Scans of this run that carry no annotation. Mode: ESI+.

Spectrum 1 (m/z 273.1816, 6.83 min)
strong (>30%): 273.1794
medium (5-30%): 231.2235 223.9231 230.2195 81.0745 239.2775 249.2308 212.1790 247.2251 248.2277 109.1087 229.2151 83.0900 255.1536 79.0615 237.2191 271.3137 271.3311

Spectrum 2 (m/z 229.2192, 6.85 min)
strong (>30%): 229.2205
medium (5-30%): 103.0783 117.0933 97.0693 95.0887 173.1531 101.0648 209.1274 83.0553 83.0889 125.1004 177.1676 85.1076 123.1235
weak (<5%): 119.9776 121.0925 203.0593 206.1884

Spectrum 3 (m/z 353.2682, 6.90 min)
strong (>30%): 353.2643
medium (5-30%): 265.0588 267.2880 95.0240 331.2907 153.0109 107.0552 186.9501 322.2469 225.8502 133.0678 247.9396 351.0867 299.1337 104.1167 313.2088 332.3130

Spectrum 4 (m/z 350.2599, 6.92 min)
strong (>30%): 350.2577 231.1454
medium (5-30%): 112.0329 121.0384 331.2186 313.2081 223.0521 167.0247 240.1517 149.0132 332.2158 313.2731 314.2791 99.0842
weak (<5%): 239.2314 295.1973 233.1428 232.1488

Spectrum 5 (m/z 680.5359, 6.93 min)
strong (>30%): 353.2673
medium (5-30%): 354.2708 350.2594 515.3975
weak (<5%): 350.7608 515.8997 231.1453

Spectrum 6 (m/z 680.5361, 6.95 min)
strong (>30%): 353.2675
medium (5-30%): 354.2709 350.2596 515.3987 350.7614
weak (<5%): 231.1458 515.8994

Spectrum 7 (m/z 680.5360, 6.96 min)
strong (>30%): 353.2676
medium (5-30%): 354.2704 350.2589 515.3977 515.8995 350.7616
weak (<5%): 231.1450

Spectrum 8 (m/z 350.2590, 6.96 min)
strong (>30%): 350.2588 231.1473
medium (5-30%): 112.0325 331.2173 223.0516 149.0156 131.0077 332.2253 313.2055
weak (<5%): 313.2786 239.2369 103.0283 83.0906 295.1967 95.0880 264.0265 99.0248 121.0374

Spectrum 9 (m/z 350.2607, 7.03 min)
strong (>30%): 350.2591
medium (5-30%): 331.2171 313.2753 231.1475 223.0532 167.0276
weak (<5%): 313.2034 331.2906 131.0056 149.0187 112.0342 332.2268 239.2389 85.1094 81.0747 241.1654 314.2742 333.2125

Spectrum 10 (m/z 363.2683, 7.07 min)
strong (>30%): 363.2688
medium (5-30%): 149.0165 231.1496 223.0514 83.0944 331.2234 322.7061 357.2279 233.1374 167.0219 112.0345 131.0059 244.1650 241.1482 357.1205 240.1480 111.0863 269.1353

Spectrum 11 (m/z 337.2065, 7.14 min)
strong (>30%): 337.2061 225.0514 335.1690 189.0111 335.2155 329.1817 239.0611 174.9886 167.0427 213.0736 194.0620 329.2726 236.2413 183.0323 207.0745 89.0648 131.0054 170.9785

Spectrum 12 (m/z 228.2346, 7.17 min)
strong (>30%): 228.2341
medium (5-30%): 201.7775 89.0644 169.0545 180.0870 187.0965 83.0902 164.9912 114.9810 90.9819 190.1481
weak (<5%): 209.1066

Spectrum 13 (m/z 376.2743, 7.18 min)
strong (>30%): 376.2743 339.2216
medium (5-30%): 265.2529 357.2334 340.2250 244.1519 131.0075 339.2992 266.2586 83.0898 336.1651 357.2988 321.2106 359.2211 339.1876 340.2923 223.0496 247.2464

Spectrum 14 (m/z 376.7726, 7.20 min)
strong (>30%): 340.2920 256.2328 107.0956 145.0237 337.2097 131.0051 179.0957 340.1680 366.2621 205.0774 331.1346 376.7715 281.1431 375.2256 279.1208 359.2308 275.0777 302.1946

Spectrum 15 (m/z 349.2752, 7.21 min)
strong (>30%): 349.2784
medium (5-30%): 179.1499 293.2123 123.0828 151.1872 339.7557 263.0789 81.0771 150.1027 313.2687 322.0089
weak (<5%): 275.2045 289.2455 330.2523 294.2266 121.1077 347.2603 135.0800

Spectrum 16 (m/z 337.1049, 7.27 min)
strong (>30%): 337.1039
medium (5-30%): 184.0761 236.2374 265.2678 238.2573 264.2869 134.9922 193.1433 163.0017 237.1119 324.6976 103.0702 177.0076
weak (<5%): 169.0196 252.0917 80.9530 125.0062 169.1129

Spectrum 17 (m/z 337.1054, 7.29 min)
strong (>30%): 337.1043
medium (5-30%): 184.0759 264.2665 236.2396 185.0880
weak (<5%): 116.0056 80.9531 184.8878 249.1165 313.1936 333.0039 296.0212 178.1027 183.8562 261.3123 140.9757 228.8672 306.9019

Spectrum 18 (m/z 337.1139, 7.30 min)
strong (>30%): 184.0769
medium (5-30%): 335.2184 285.1491 111.1219 168.0359 315.7210 126.0055 264.2783

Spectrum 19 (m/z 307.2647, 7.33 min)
strong (>30%): 307.2671
medium (5-30%): 83.0909 81.0739 195.1349 237.1830 145.1070 223.1738 290.2563 113.0996 153.0946 93.0673 305.2506 109.1066 125.1012 305.2987 97.0682 139.1192 151.1077

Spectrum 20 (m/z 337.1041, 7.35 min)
strong (>30%): 337.1026
medium (5-30%): 125.0025 264.2657 237.2465 236.2408 161.1344 243.1365 135.0514 290.8990 184.0769
weak (<5%): 143.0108 166.1552 228.2344 218.9104 264.3185 335.2555

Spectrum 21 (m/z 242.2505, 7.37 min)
strong (>30%): 242.2529
medium (5-30%): 97.1045 223.2077 228.0919 98.9669 202.8731 174.0835 188.0024

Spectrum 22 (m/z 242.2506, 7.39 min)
strong (>30%): 242.2502
medium (5-30%): 216.7840 226.1749 83.0946 116.9662 224.2211 135.0816 202.0892
weak (<5%): 81.0758

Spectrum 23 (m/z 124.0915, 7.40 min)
strong (>30%): 124.0924
medium (5-30%): 83.0640

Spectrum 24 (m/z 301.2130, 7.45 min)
strong (>30%): 301.2126
medium (5-30%): 258.2543 257.2534 276.2618 221.2302
weak (<5%): 263.2497 240.2366 162.1118 89.0467 185.1204 277.2567 255.2128 81.0763 123.1104 259.2510 234.0934 108.0971 257.1101

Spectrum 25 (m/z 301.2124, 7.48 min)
strong (>30%): 301.2120 258.2531
medium (5-30%): 240.2425 85.1069 276.2607 259.2577 275.2614
weak (<5%): 257.2655 109.1065 263.2475 97.0680 104.0829 115.0808 145.1263 83.0520 186.0698 81.0755 101.0583

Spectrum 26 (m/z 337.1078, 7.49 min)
strong (>30%): 337.1063
medium (5-30%): 184.0746 264.2732
weak (<5%): 331.2349 236.2516 162.1401 294.2375 295.1616 313.2059 277.0609 335.1899 236.2306 303.2376 335.2177 209.1217

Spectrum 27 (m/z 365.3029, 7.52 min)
strong (>30%): 365.3028
medium (5-30%): 363.3050 125.1291 145.1037 231.0604 109.1029 83.0756 135.9449 186.0782 188.1536 225.0745 184.0738 235.1337 146.9957 124.1256 362.2894
weak (<5%): 347.1812 359.2416

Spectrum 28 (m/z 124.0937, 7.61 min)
strong (>30%): 124.0897
medium (5-30%): 84.0692
weak (<5%): 107.0629 74.9382

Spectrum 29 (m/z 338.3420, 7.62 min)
strong (>30%): 272.7327 184.0771 285.3101 153.9852 264.2272 213.0765
medium (5-30%): 227.0602 141.0951 296.0888 140.9897 236.2514 264.2634 174.9933 272.8800

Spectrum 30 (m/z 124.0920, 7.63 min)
strong (>30%): 124.0907
medium (5-30%): 84.0657 116.9781 84.9446
weak (<5%): 115.9558

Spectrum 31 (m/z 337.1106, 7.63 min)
strong (>30%): 337.1071
medium (5-30%): 184.0737 236.2399 264.2758 335.1498 236.2094 335.2280 175.1537 251.2397 168.1408 302.8499 250.1294
weak (<5%): 86.0998 166.0652 200.8690

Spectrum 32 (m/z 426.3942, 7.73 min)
strong (>30%): 408.3869 426.3984 242.2888 409.3899 184.1347
medium (5-30%): 240.2727 424.3526 385.2234 301.1162 386.2440 409.3308 410.3997 95.0904 305.1428 336.3213 85.0332 324.3091 107.0917

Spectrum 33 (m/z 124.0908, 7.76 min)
strong (>30%): 124.0910
medium (5-30%): 83.0674 84.0593

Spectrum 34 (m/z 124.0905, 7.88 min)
strong (>30%): 124.0903
medium (5-30%): 107.0635
weak (<5%): 84.0473

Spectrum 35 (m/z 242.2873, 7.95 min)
strong (>30%): 242.2875
medium (5-30%): 184.8952 183.0818

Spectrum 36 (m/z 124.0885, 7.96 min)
strong (>30%): 124.0913
weak (<5%): 115.9657

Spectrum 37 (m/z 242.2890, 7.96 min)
strong (>30%): 242.2855
medium (5-30%): 184.8910 223.1820 221.0321 90.9856
weak (<5%): 174.9027

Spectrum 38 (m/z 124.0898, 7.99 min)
strong (>30%): 124.0913
weak (<5%): 107.0632 102.9589

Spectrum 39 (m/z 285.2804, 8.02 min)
strong (>30%): 285.2817
medium (5-30%): 89.0639 163.1439 125.1008 95.0873 268.2798 83.0910 98.1093 123.1225 111.0810 215.2057 127.1534 200.0864 103.0784 210.1946 80.9528 97.1048 154.1344

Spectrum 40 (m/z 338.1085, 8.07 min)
strong (>30%): 338.1082 184.0792 279.1505 117.1004 184.0594 256.2673 298.3165 236.2399 247.1693 326.9120 139.1113 186.8837 264.2773 298.9894

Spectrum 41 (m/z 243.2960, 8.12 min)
strong (>30%): 243.2978 184.8977 212.1412 217.1326 162.0765 216.0890
medium (5-30%): 181.9342

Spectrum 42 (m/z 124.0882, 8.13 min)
strong (>30%): 124.0908
weak (<5%): 115.8577

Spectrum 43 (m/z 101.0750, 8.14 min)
strong (>30%): 101.0757
medium (5-30%): 100.0158

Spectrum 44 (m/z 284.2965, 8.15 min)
strong (>30%): 284.2981
medium (5-30%): 139.1132 212.0336 116.9847 125.1293 196.8257 199.1755 118.9677 140.0654 279.8910 121.1026 135.9748 171.0803 282.2833 256.8994 110.0992 233.8971 244.0494

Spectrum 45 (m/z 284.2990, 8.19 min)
strong (>30%): 261.8978 220.8723 279.9034 219.2182 80.9527 222.8620 125.1011 129.0947 169.0307 85.1049
medium (5-30%): 263.8935

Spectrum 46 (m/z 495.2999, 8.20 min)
strong (>30%): 495.2994
medium (5-30%): 184.0765 208.0091 436.2518 485.1096 107.9708 191.1065 450.1288 493.2342 135.1185 148.0681 183.0487 101.0763 199.1721 113.1333 179.0697 240.9825
weak (<5%): 239.8308

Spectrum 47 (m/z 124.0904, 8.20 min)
strong (>30%): 124.0903
weak (<5%): 116.9812 115.9640

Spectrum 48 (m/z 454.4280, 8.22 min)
strong (>30%): 436.4138 270.3184 138.1308 437.4218
medium (5-30%): 184.1348 408.4158 185.1408 434.3353 452.3833 153.0850 271.3045 312.2849 408.3841 269.3393 410.3037 160.0211 105.1111 239.1354

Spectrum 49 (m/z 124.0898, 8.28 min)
strong (>30%): 124.0904
weak (<5%): 83.0655

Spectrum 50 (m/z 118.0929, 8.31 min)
strong (>30%): 118.0910
medium (5-30%): 94.9465 103.9679

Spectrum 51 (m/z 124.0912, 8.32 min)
strong (>30%): 124.0905
weak (<5%): 83.0662 82.0716 102.9603

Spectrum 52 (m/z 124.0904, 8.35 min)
strong (>30%): 124.0908
weak (<5%): 83.0669 110.9992 112.9506 110.0382 107.0647 115.9673

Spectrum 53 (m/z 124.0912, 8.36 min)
strong (>30%): 124.0908
weak (<5%): 84.0488 83.0636 116.9740 121.9706 81.0637 97.0796 112.9558 116.9463

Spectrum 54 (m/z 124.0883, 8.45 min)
strong (>30%): 124.0919
medium (5-30%): 107.0638
weak (<5%): 116.9794

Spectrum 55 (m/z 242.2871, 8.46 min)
strong (>30%): 242.2870
medium (5-30%): 184.8902 225.9147 85.1082 194.9651
weak (<5%): 218.8643

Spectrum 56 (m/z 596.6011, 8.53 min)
strong (>30%): 596.5999 300.2890 593.4754
medium (5-30%): 282.2802 594.5806 310.3141 341.3549 328.3197 284.8108 254.2902 357.3658 301.3011 594.4373 190.9046 579.5007 458.1996 594.4771 238.1428

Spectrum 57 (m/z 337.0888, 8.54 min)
strong (>30%): 125.1361 97.0979 184.8911 184.0496 200.9548 97.0687 285.1675 184.0703 297.1645 81.0718 316.9821 177.1098 252.1058 335.1252 335.2964

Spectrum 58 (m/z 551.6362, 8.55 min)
strong (>30%): 551.6350 298.3467
medium (5-30%): 282.2695 549.4047 177.1203 468.6971 446.7228 392.7961 331.7576 345.2276 380.4069 549.4453 231.0629 438.7726 382.7501 148.9148 300.2896 548.4235

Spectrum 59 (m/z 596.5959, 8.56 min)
strong (>30%): 596.5946 282.2791 300.2872 594.5903
medium (5-30%): 264.2704 594.4774 298.2809 310.3138 226.9561 340.3499 593.4825 240.0814 578.5693 138.0596 156.9554 482.7630 90.9796 247.2390

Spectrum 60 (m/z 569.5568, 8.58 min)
strong (>30%): 300.2901 282.2805
medium (5-30%): 312.3295 301.2952 567.4547 252.2687 566.4648 283.2864 270.2819 226.9502 566.5516 264.2670 104.1105 552.5529 298.2768 299.2894 185.0729 550.5262

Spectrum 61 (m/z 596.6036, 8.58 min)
strong (>30%): 596.6009 300.2910 282.2792 594.5803 104.1129
medium (5-30%): 184.0772 283.2806 594.5002 264.2632 593.4688 90.9814 291.0588 311.2974 96.0868 144.0756 186.9892 265.2516 239.2449

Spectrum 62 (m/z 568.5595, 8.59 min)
strong (>30%): 568.5675 300.2915
medium (5-30%): 282.2792 301.2910 566.4474 312.3257 270.2831 283.2839 264.2666 252.2724 284.2911 104.1110
weak (<5%): 310.3123 184.0798 282.2433 90.9831 550.5640 81.0740

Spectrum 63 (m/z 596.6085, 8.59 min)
strong (>30%): 596.6011 300.2917 593.4821 282.2722
medium (5-30%): 301.2979 264.2736 594.5858 90.9801 280.2608 282.3125 594.3958 244.0851 403.7468 328.3215 399.2396 577.5698 190.9074 396.6680

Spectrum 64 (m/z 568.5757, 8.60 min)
strong (>30%): 300.2893 282.2830
medium (5-30%): 301.2940 566.4551 283.2846 566.5575 312.3282 104.1120 298.2775 313.3276 566.4193 299.2824 550.5697 565.5687
weak (<5%): 310.3087 184.0774 252.2689 264.2706

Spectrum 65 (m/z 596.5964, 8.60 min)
strong (>30%): 596.5920 300.2906
medium (5-30%): 328.3295 593.4755 594.5748 282.2806 184.0801 104.1107 340.3568 283.2815 301.0365 546.8282 594.5027 270.2820 380.9323 105.1150 93.0755 109.1075

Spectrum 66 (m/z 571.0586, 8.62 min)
strong (>30%): 568.5669 300.2913
medium (5-30%): 282.2795 301.2915 283.2845 571.0515
weak (<5%): 270.2891 265.2796 312.3228 252.2654 569.4432 568.4639 254.2924 264.2638

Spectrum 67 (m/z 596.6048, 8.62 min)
strong (>30%): 596.5973 300.2928 282.2829
medium (5-30%): 594.5857 593.4657 298.2683 328.3269 104.1117 594.4718 283.2926 423.7534 226.9542 301.2852 339.3499 576.5779 340.3683 200.9598 570.7246

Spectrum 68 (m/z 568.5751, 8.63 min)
strong (>30%): 568.5672 300.2920
medium (5-30%): 282.2806 301.2935 312.3254 566.5586 566.4527
weak (<5%): 264.2681 270.2792 283.2836 104.1104 310.3079 252.2702 565.5207 550.5580 265.2502 268.3041 313.3283

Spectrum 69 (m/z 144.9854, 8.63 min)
strong (>30%): 121.9701
medium (5-30%): 144.9857 131.9655
weak (<5%): 117.9851 121.9472 132.9629

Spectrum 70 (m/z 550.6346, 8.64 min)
strong (>30%): 550.6302
medium (5-30%): 298.3444 547.4832 233.1792 183.0603 339.1464 182.9075 322.2484 384.7497 509.3614
weak (<5%): 296.2570 90.9829 190.9080 200.9577 243.8484 310.8246 502.6782 534.5013

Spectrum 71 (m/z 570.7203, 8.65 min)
strong (>30%): 568.5656 300.2914
medium (5-30%): 282.2815 570.7224 301.2940
weak (<5%): 264.2697 270.2859 312.3268 283.2862 568.4434 254.2855 567.4542

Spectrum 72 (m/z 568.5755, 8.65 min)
strong (>30%): 568.5681 282.2815 300.2906
medium (5-30%): 312.3256 301.3005 283.2820 310.3110 252.2694
weak (<5%): 566.4467 566.4720 184.0763 264.2663 566.5285 313.3293 270.2790 104.1126 271.2840 563.7308

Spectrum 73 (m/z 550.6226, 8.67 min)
strong (>30%): 550.6281
medium (5-30%): 282.2910 298.3506
weak (<5%): 284.2977 82.9547 301.0029 481.9966 101.0760 140.0740 123.1160 464.7272 415.2831 547.3467 547.7587 165.0879 145.1015 337.2698 411.1374

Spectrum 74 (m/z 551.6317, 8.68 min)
strong (>30%): 551.6297
medium (5-30%): 184.8930 165.0993 216.9213 299.3458 449.3030 267.0216 298.3477 310.2966 145.0509 97.0709 186.1275 282.2753 291.2279 549.4411 190.9011 229.1436 283.2783

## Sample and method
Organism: Homo sapiens
MS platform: impact
Study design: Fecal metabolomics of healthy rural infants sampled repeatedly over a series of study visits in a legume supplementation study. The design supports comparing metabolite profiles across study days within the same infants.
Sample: extract: ethanol-water (9:1); material: feces; clinical group: healthy; time: day 18; method: C18 reverse phase, ESI positive, Maxis Impact HD
Project: Malawi Legume Study
Accession: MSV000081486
